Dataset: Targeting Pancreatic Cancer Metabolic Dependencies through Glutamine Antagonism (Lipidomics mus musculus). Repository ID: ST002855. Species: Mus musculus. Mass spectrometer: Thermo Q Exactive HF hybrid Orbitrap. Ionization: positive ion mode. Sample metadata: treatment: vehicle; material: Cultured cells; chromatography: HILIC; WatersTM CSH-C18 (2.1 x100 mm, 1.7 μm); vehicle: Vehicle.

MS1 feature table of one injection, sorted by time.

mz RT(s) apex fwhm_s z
360.213 1187 3.8e4 4 -
454.328 1187 3.8e4 7 -
430.281 1187 3.6e4 7 -
395.254 1187 3.6e4 9 -
441.297 1187 3.6e4 5 -
462.307 1187 3.6e4 5 -
388.234 1187 3.5e4 7 -
414.286 1187 3.5e4 5 -
370.223 1187 3.4e4 7 -
444.297 1187 3.4e4 4 -
432.260 1187 3.3e4 5 -
404.240 1187 3.2e4 4 -
433.255 1187 3.1e4 5 -
461.359 1188 3.8e4 8 -
397.306 1188 3.4e4 11 -
411.250 1188 3.2e4 12 -
384.239 1188 3.1e4 7 -
356.280 1188 3.0e4 8 -
430.317 1188 2.7e4 11 -
555.866 1192 1.6e4 5 -
724.698 1192 1.4e4 5 -
